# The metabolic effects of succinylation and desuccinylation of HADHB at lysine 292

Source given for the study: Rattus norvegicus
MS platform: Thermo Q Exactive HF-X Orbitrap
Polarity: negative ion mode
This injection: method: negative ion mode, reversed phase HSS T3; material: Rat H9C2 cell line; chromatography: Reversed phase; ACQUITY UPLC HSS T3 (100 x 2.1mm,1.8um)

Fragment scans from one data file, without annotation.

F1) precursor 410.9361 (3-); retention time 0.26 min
92.926 | 356; 134.046 | 730; 232.972 | 1000; 234.974 | 457; 301.039 | 346; 328.749 | 407; 336.976 | 375; 350.738 | 448; 642.205 | 369; 1172.718 | 397

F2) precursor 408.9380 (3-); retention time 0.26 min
87.007 | 337; 108.961 | 132; 115.838 | 158; 134.046 | 242; 147.421 | 152; 158.925 | 382; 185.892 | 145; 188.986 | 279; 218.866 | 233; 219.765 | 149; 232.976 | 1000; 272.953 | 380

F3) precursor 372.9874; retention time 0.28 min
59.013 | 1000; 69.067 | 86; 74.989 | 92; 78.958 | 733; 86.028 | 83; 91.021 | 165; 96.968 | 159; 116.927 | 179; 129.976 | 99; 134.046 | 247; 174.933 | 105; 215.129 | 85; 225.006 | 120; 301.016 | 189; 313.234 | 96; 317.782 | 89; 357.012 | 158

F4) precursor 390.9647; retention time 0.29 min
59.013 | 1000; 78.958 | 283; 87.007 | 795; 90.067 | 60; 96.969 | 89; 98.060 | 188; 115.965 | 60; 119.851 | 58; 134.046 | 70; 142.942 | 107; 163.807 | 66; 174.933 | 175; 174.991 | 277; 217.000 | 548; 218.883 | 65; 232.976 | 68; 301.005 | 92; 301.039 | 90

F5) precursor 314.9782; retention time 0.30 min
59.013 | 1000; 78.958 | 312; 91.021 | 76; 92.927 | 25; 96.959 | 38; 96.968 | 88; 134.046 | 49; 188.986 | 85; 219.846 | 24; 223.026 | 33; 232.976 | 89; 255.233 | 233; 255.815 | 31; 272.934 | 28; 278.872 | 30; 287.250 | 24; 301.005 | 43; 301.039 | 25

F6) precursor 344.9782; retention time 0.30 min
53.047 | 30; 59.013 | 165; 73.076 | 29; 78.958 | 1000; 96.968 | 221; 125.994 | 32; 131.943 | 34; 134.046 | 234; 150.979 | 49; 171.103 | 117; 171.136 | 74; 238.869 | 63; 277.949 | 36

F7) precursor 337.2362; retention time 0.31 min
59.013 | 737; 78.958 | 473; 96.969 | 139; 123.080 | 78; 134.046 | 198; 194.938 | 145; 250.838 | 80; 255.232 | 1000; 301.027 | 208

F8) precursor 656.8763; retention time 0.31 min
266.940 | 329; 292.812 | 833; 301.022 | 452; 309.811 | 753; 324.799 | 1000; 390.918 | 331; 558.894 | 498

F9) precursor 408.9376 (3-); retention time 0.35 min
87.007 | 392; 105.127 | 244; 114.706 | 252; 115.920 | 289; 134.046 | 616; 158.925 | 666; 188.983 | 365; 232.976 | 1000; 272.958 | 726; 365.210 | 280

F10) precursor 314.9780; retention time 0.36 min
59.013 | 1000; 78.958 | 383; 91.021 | 87; 96.959 | 50; 96.968 | 114; 99.925 | 29; 111.019 | 39; 134.046 | 54; 188.986 | 106; 198.916 | 26; 223.026 | 29; 232.976 | 85; 255.231 | 164; 255.815 | 47; 272.934 | 32; 278.872 | 41; 301.011 | 31; 308.829 | 26

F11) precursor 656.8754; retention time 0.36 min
60.994 | 258; 70.029 | 276; 216.764 | 438; 292.812 | 750; 301.011 | 562; 309.811 | 494; 324.799 | 1000; 361.870 | 308; 558.894 | 529; 566.908 | 362

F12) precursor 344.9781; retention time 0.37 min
55.982 | 24; 59.013 | 144; 78.958 | 1000; 87.007 | 47; 96.968 | 273; 134.046 | 246; 171.103 | 143; 171.139 | 38; 202.964 | 44; 210.999 | 45; 216.819 | 46; 280.983 | 41; 301.022 | 56

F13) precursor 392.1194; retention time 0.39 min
59.013 | 170; 64.949 | 22; 78.958 | 122; 87.007 | 1000; 88.011 | 25; 95.044 | 22; 98.060 | 181; 111.019 | 37; 170.046 | 99; 174.993 | 31; 200.949 | 23; 217.004 | 53; 268.823 | 25; 285.057 | 26; 296.033 | 22; 301.011 | 25

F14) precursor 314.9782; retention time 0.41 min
59.013 | 1000; 78.958 | 316; 91.021 | 74; 92.927 | 47; 96.959 | 54; 96.969 | 88; 99.925 | 40; 134.046 | 38; 157.123 | 28; 188.986 | 70; 219.846 | 30; 223.029 | 38; 232.976 | 100; 255.232 | 274; 255.820 | 36; 278.872 | 33; 290.821 | 34; 307.824 | 27

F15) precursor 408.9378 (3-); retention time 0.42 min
87.007 | 214; 92.518 | 188; 92.927 | 221; 93.676 | 169; 100.933 | 188; 134.046 | 598; 158.925 | 533; 188.986 | 338; 204.799 | 212; 232.975 | 1000; 272.958 | 413; 284.959 | 239; 336.803 | 202; 1007.514 | 213; 1052.646 | 220

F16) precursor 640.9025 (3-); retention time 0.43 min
134.046 | 295; 170.046 | 628; 272.079 | 417; 332.805 | 1000; 346.884 | 319; 349.802 | 776; 448.842 | 335; 466.853 | 534; 478.929 | 408; 553.179 | 323; 643.850 | 278; 1374.189 | 310

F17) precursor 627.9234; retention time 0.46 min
52.998 | 281; 69.887 | 242; 78.958 | 432; 214.791 | 235; 228.837 | 295; 264.204 | 284; 269.060 | 268; 280.862 | 507; 288.345 | 280; 301.016 | 362; 529.942 | 1000

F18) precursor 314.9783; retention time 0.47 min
59.013 | 1000; 78.958 | 315; 83.049 | 27; 91.021 | 61; 96.959 | 37; 96.968 | 78; 99.925 | 33; 111.019 | 36; 116.927 | 28; 134.046 | 35; 188.986 | 95; 218.897 | 33; 219.846 | 25; 232.976 | 80; 255.232 | 167; 262.803 | 25; 272.934 | 35; 301.005 | 38

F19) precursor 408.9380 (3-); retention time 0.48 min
97.209 | 207; 103.919 | 234; 115.920 | 257; 116.927 | 303; 133.425 | 182; 134.046 | 349; 158.925 | 424; 188.986 | 284; 202.583 | 194; 232.975 | 1000; 272.953 | 318; 301.011 | 319; 316.654 | 194; 330.761 | 204

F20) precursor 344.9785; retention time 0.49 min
52.021 | 24; 59.013 | 115; 63.064 | 24; 78.958 | 1000; 87.007 | 30; 96.968 | 256; 134.046 | 185; 150.039 | 29; 150.979 | 43; 171.100 | 86; 171.139 | 52; 180.105 | 30; 210.999 | 38; 258.855 | 42; 280.983 | 47; 301.011 | 40; 302.847 | 35

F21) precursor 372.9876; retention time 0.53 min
54.929 | 73; 59.013 | 1000; 78.958 | 644; 91.021 | 207; 91.935 | 79; 96.969 | 117; 99.925 | 91; 116.927 | 92; 134.046 | 88; 174.933 | 99; 223.029 | 87; 231.805 | 81; 301.022 | 116

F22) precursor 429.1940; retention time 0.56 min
59.013 | 892; 78.958 | 337; 96.968 | 147; 134.024 | 98; 134.046 | 128; 135.862 | 90; 194.134 | 85; 255.232 | 1000; 342.141 | 95

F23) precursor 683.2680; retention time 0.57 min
96.920 | 220; 159.976 | 256; 216.826 | 324; 219.109 | 690; 261.133 | 1000; 300.999 | 338; 301.033 | 372; 353.412 | 252; 463.375 | 259

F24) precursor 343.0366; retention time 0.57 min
53.026 | 38; 59.013 | 1000; 78.958 | 277; 84.078 | 39; 134.046 | 62; 157.034 | 94; 159.013 | 47; 166.919 | 46; 201.025 | 942; 202.027 | 101; 236.872 | 126; 280.857 | 61; 283.267 | 53; 298.188 | 42; 301.027 | 55; 332.258 | 41

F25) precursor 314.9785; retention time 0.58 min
59.013 | 1000; 78.958 | 299; 91.021 | 65; 96.959 | 38; 96.968 | 96; 99.925 | 37; 116.928 | 37; 134.046 | 69; 171.014 | 59; 171.103 | 43; 172.015 | 39; 173.012 | 59; 188.983 | 95; 223.026 | 42; 232.976 | 185; 255.232 | 229; 278.872 | 52; 301.022 | 35

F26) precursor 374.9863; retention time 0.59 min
59.013 | 1000; 78.958 | 129; 96.968 | 61; 103.919 | 22; 116.928 | 26; 134.046 | 37; 145.096 | 37; 157.034 | 68; 188.880 | 42; 188.986 | 35; 192.814 | 21; 201.025 | 494; 202.027 | 37; 210.911 | 106; 232.976 | 42; 301.011 | 23

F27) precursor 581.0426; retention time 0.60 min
59.013 | 293; 72.992 | 41; 78.958 | 45; 87.007 | 28; 88.039 | 32; 89.023 | 1000; 141.015 | 396; 171.026 | 671; 171.100 | 56; 171.139 | 47; 202.083 | 28; 219.109 | 47; 230.853 | 29; 252.945 | 40; 253.019 | 28; 253.105 | 34; 261.133 | 38; 301.016 | 39

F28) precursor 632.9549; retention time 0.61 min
59.013 | 450; 141.016 | 1000; 142.019 | 22; 223.018 | 58; 304.939 | 39; 386.941 | 24

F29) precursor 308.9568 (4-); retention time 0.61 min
87.008 | 602; 98.060 | 80; 134.046 | 182; 141.015 | 79; 143.019 | 36; 143.990 | 47; 145.097 | 1000; 170.046 | 109; 210.999 | 32; 227.100 | 234; 227.199 | 170; 247.858 | 29; 272.866 | 33; 291.194 | 39; 292.812 | 45; 324.799 | 51; 478.928 | 83; 558.894 | 25

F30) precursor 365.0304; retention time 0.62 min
59.013 | 974; 78.958 | 527; 116.971 | 29; 118.969 | 493; 141.017 | 100; 157.033 | 56; 200.955 | 1000; 201.024 | 892; 202.025 | 82; 282.958 | 89; 283.264 | 82

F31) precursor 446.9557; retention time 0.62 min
59.013 | 520; 78.958 | 123; 116.971 | 53; 118.968 | 247; 141.016 | 94; 157.035 | 40; 200.956 | 383; 201.024 | 1000; 202.025 | 71; 282.957 | 139

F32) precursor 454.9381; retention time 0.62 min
59.013 | 861; 126.059 | 36; 127.000 | 972; 127.996 | 73; 141.015 | 1000; 164.940 | 87; 208.932 | 234; 209.003 | 22; 209.078 | 33

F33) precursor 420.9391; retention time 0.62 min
59.013 | 580; 61.987 | 70; 75.008 | 70; 83.110 | 72; 92.927 | 1000; 116.972 | 392; 141.016 | 209; 176.044 | 553; 256.238 | 217; 288.887 | 88

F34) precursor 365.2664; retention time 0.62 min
59.013 | 1000; 78.958 | 478; 118.969 | 497; 141.017 | 84; 157.036 | 54; 200.956 | 880; 201.024 | 921; 202.025 | 103; 282.958 | 74; 283.263 | 76

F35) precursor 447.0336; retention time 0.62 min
59.013 | 534; 78.958 | 118; 116.971 | 22; 118.968 | 238; 141.016 | 86; 157.034 | 45; 200.955 | 345; 201.026 | 1000; 202.027 | 82; 282.956 | 137

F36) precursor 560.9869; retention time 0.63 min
59.013 | 1000; 141.016 | 443; 188.986 | 143; 232.976 | 819; 233.003 | 23; 233.976 | 34

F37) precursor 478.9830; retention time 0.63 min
59.013 | 1000; 141.016 | 256; 188.986 | 179; 232.976 | 696; 233.976 | 27

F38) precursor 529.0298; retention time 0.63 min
59.013 | 565; 78.958 | 106; 116.971 | 80; 118.968 | 662; 141.016 | 254; 157.035 | 38; 200.952 | 389; 201.026 | 1000; 202.027 | 104; 282.956 | 330; 283.026 | 61; 283.262 | 25; 304.939 | 189; 322.947 | 29; 386.942 | 42

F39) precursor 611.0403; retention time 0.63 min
59.013 | 512; 78.958 | 25; 116.971 | 134; 118.968 | 940; 141.016 | 363; 157.034 | 29; 200.941 | 272; 201.026 | 1000; 202.027 | 102; 282.949 | 221; 283.026 | 91; 283.262 | 21; 304.939 | 244; 322.946 | 33; 386.942 | 164

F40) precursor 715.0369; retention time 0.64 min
59.013 | 349; 141.016 | 1000; 142.019 | 25; 223.018 | 80; 305.025 | 30

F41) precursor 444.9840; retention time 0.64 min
59.013 | 115; 116.972 | 1000; 141.016 | 130; 220.913 | 24

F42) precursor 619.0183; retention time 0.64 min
59.013 | 465; 127.000 | 614; 127.996 | 72; 141.016 | 1000; 142.019 | 25; 209.003 | 45; 223.018 | 43

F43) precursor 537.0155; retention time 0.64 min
59.013 | 509; 127.000 | 729; 127.996 | 88; 141.016 | 1000; 142.018 | 27; 209.003 | 38; 223.019 | 23

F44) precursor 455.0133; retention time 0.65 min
59.013 | 838; 127.001 | 975; 127.995 | 85; 128.035 | 24; 141.016 | 1000; 142.019 | 22; 208.929 | 23; 209.003 | 22; 301.033 | 21

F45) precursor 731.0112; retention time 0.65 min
59.013 | 360; 141.015 | 1000; 142.019 | 24; 157.011 | 21; 223.018 | 74; 305.024 | 28

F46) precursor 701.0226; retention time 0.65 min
59.013 | 386; 127.000 | 536; 127.996 | 65; 141.016 | 1000; 142.019 | 29; 209.003 | 55; 223.018 | 73; 291.007 | 29; 305.020 | 23

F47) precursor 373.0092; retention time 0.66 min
59.013 | 852; 127.000 | 1000; 127.996 | 87; 128.035 | 20; 141.016 | 776

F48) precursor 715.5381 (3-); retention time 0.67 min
223.019 | 1000; 224.022 | 41; 301.005 | 21; 304.940 | 28; 305.020 | 732; 306.028 | 52; 386.941 | 22; 387.023 | 82

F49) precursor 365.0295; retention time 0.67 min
59.013 | 361; 78.958 | 37; 118.941 | 63; 118.968 | 33; 200.943 | 1000; 201.023 | 77; 282.946 | 39

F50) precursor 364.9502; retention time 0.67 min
59.013 | 407; 78.958 | 169; 118.941 | 66; 200.943 | 1000; 201.024 | 35; 282.947 | 45

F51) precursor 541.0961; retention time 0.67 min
59.013 | 914; 78.958 | 447; 96.959 | 49; 96.968 | 107; 131.082 | 1000; 141.015 | 565; 142.019 | 41; 145.096 | 47; 161.045 | 85; 200.952 | 78; 213.084 | 453; 214.970 | 183; 262.991 | 79; 282.950 | 40; 295.019 | 139; 300.876 | 49; 304.940 | 65; 364.866 | 68

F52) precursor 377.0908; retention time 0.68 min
59.013 | 244; 71.013 | 85; 78.958 | 1000; 96.959 | 65; 96.968 | 419; 110.985 | 83; 131.082 | 695; 141.016 | 64; 154.011 | 75; 161.045 | 211; 200.956 | 98; 213.084 | 84; 214.970 | 75; 262.991 | 56; 275.042 | 48; 295.019 | 92; 295.073 | 72; 295.951 | 141

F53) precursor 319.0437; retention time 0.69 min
78.958 | 1000; 94.924 | 37; 96.968 | 384; 176.910 | 38; 180.907 | 96; 198.916 | 77; 260.893 | 354; 282.853 | 26; 300.837 | 52; 300.865 | 80

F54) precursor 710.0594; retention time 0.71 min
78.958 | 79; 92.927 | 1000; 94.924 | 596; 96.921 | 101; 384.820 | 27

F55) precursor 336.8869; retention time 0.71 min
78.958 | 1000; 92.927 | 506; 94.924 | 79; 96.921 | 209; 96.968 | 614; 136.917 | 49; 156.924 | 48; 180.907 | 48; 198.916 | 231; 216.928 | 73; 238.908 | 20; 260.892 | 33; 278.856 | 204; 280.856 | 29; 282.858 | 20; 300.865 | 85

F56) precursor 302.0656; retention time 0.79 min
78.958 | 135; 92.927 | 612; 94.924 | 377; 96.921 | 80; 96.968 | 44; 124.006 | 394; 128.035 | 1000; 129.038 | 31; 134.046 | 47; 135.031 | 38; 150.885 | 23; 154.927 | 37; 168.026 | 77; 181.964 | 61; 183.962 | 26; 185.993 | 388; 260.892 | 32; 267.071 | 29

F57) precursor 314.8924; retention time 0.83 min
92.927 | 1000; 116.972 | 38; 150.885 | 32

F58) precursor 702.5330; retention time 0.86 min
92.927 | 1000; 94.924 | 632; 96.921 | 94; 150.885 | 99; 152.883 | 85; 154.879 | 28; 208.844 | 47; 210.841 | 59; 212.837 | 29; 266.804 | 48; 268.799 | 97; 270.797 | 65; 314.811 | 28; 316.805 | 29; 372.766 | 35; 374.767 | 56; 432.721 | 61; 434.716 | 25

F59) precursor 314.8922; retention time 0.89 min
78.958 | 21; 92.927 | 1000; 94.924 | 23; 96.921 | 20; 116.972 | 38; 150.885 | 30

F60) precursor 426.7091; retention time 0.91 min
78.958 | 406; 92.927 | 1000; 94.924 | 648; 96.921 | 37; 134.046 | 154; 150.885 | 26; 152.883 | 46; 158.925 | 201; 176.910 | 22; 234.869 | 169; 236.864 | 105; 237.091 | 20; 272.958 | 22; 292.828 | 50; 294.823 | 60; 309.969 | 41; 374.767 | 20

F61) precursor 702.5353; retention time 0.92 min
92.927 | 1000; 94.924 | 582; 96.921 | 85; 150.886 | 87; 152.883 | 91; 154.879 | 28; 208.845 | 43; 210.842 | 65; 212.838 | 27; 237.092 | 27; 266.801 | 46; 268.800 | 104; 270.798 | 66; 314.807 | 28; 316.807 | 28; 372.768 | 39; 374.762 | 58; 432.725 | 56

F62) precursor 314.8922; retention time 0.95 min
92.927 | 1000; 116.972 | 39; 150.885 | 31

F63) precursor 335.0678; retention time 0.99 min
78.958 | 391; 79.957 | 31; 92.927 | 43; 94.924 | 1000; 96.921 | 136; 96.968 | 334; 136.917 | 74; 138.914 | 56; 154.926 | 163; 156.924 | 143; 236.864 | 23; 237.091 | 733; 238.094 | 38; 238.861 | 21; 238.908 | 20; 260.892 | 30; 278.857 | 100; 280.856 | 104

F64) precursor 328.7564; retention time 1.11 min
78.958 | 85; 92.927 | 1000; 94.924 | 127; 96.968 | 49; 128.035 | 51; 134.046 | 34; 150.016 | 80; 150.886 | 33; 154.927 | 21; 167.042 | 57; 181.059 | 101; 207.039 | 51; 221.054 | 46; 234.870 | 161; 238.078 | 77; 250.081 | 37; 294.070 | 36

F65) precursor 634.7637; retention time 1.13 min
78.958 | 1000; 92.927 | 141; 94.924 | 109; 96.968 | 442; 128.035 | 148; 167.042 | 214; 181.058 | 112; 193.059 | 118; 207.038 | 115; 236.064 | 297; 237.068 | 116; 294.069 | 230; 295.073 | 136; 326.041 | 349; 327.048 | 203; 328.056 | 425; 329.063 | 203; 424.793 | 169

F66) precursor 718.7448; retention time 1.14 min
78.958 | 1000; 92.927 | 54; 94.924 | 37; 96.959 | 75; 96.968 | 264; 134.046 | 59; 158.925 | 29; 198.916 | 37; 301.016 | 28; 322.847 | 33; 328.053 | 42; 424.793 | 93; 446.778 | 61; 448.006 | 28; 464.783 | 59; 486.766 | 34; 548.722 | 55; 566.738 | 63

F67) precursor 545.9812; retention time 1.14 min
78.958 | 1000; 96.959 | 75; 96.968 | 143; 134.046 | 353; 158.925 | 409; 176.935 | 115; 181.058 | 28; 211.002 | 99; 238.080 | 32; 272.957 | 51; 294.068 | 35; 312.948 | 148; 328.060 | 322; 346.053 | 158; 408.012 | 50; 426.025 | 159; 429.989 | 59; 448.005 | 123

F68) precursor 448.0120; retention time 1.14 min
78.958 | 1000; 96.959 | 185; 96.968 | 132; 128.035 | 71; 134.046 | 136; 150.016 | 94; 167.043 | 91; 181.058 | 151; 207.038 | 107; 211.002 | 253; 221.054 | 87; 238.082 | 166; 250.080 | 76; 294.069 | 125; 312.948 | 264; 328.059 | 619; 346.053 | 115; 429.989 | 60

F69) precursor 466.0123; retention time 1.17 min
78.958 | 1000; 96.959 | 62; 96.968 | 284; 134.046 | 87; 150.979 | 40; 158.925 | 21; 198.917 | 33; 210.999 | 54; 346.054 | 344; 347.058 | 22

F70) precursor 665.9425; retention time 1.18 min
78.958 | 1000; 92.927 | 68; 96.959 | 200; 96.968 | 285; 128.035 | 63; 134.046 | 135; 158.925 | 54; 180.907 | 48; 210.999 | 88; 292.811 | 53; 300.865 | 213; 309.810 | 46; 312.948 | 128; 324.799 | 94; 328.060 | 401; 346.054 | 220; 429.990 | 56; 448.005 | 214

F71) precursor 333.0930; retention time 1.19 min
78.958 | 510; 87.007 | 30; 89.023 | 678; 92.927 | 1000; 94.924 | 174; 96.921 | 46; 96.968 | 341; 110.023 | 41; 130.085 | 66; 136.917 | 135; 152.994 | 44; 154.926 | 322; 180.066 | 80; 200.056 | 27; 236.863 | 28; 243.061 | 38; 260.887 | 24; 278.856 | 219

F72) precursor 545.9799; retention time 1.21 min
78.958 | 1000; 92.927 | 120; 94.924 | 85; 96.968 | 171; 134.046 | 289; 158.925 | 354; 176.935 | 109; 180.906 | 31; 210.999 | 96; 260.890 | 32; 272.958 | 37; 312.948 | 140; 328.052 | 144; 346.054 | 132; 408.012 | 48; 426.017 | 138; 429.990 | 50; 448.005 | 114

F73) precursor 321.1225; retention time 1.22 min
78.958 | 1000; 89.023 | 32; 92.927 | 34; 96.968 | 267; 116.927 | 54; 125.034 | 198; 128.035 | 76; 130.085 | 363; 137.130 | 65; 143.045 | 31; 168.045 | 731; 169.048 | 39; 176.996 | 41; 195.005 | 176; 202.049 | 32; 223.001 | 25; 260.889 | 325; 302.837 | 62

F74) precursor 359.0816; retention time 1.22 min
59.013 | 23; 78.958 | 1000; 92.927 | 73; 94.925 | 24; 96.921 | 82; 96.959 | 373; 96.968 | 142; 110.983 | 28; 134.046 | 101; 168.045 | 229; 180.906 | 176; 238.899 | 167; 239.086 | 40; 260.888 | 79; 280.857 | 22; 300.841 | 52; 322.840 | 284; 340.848 | 47
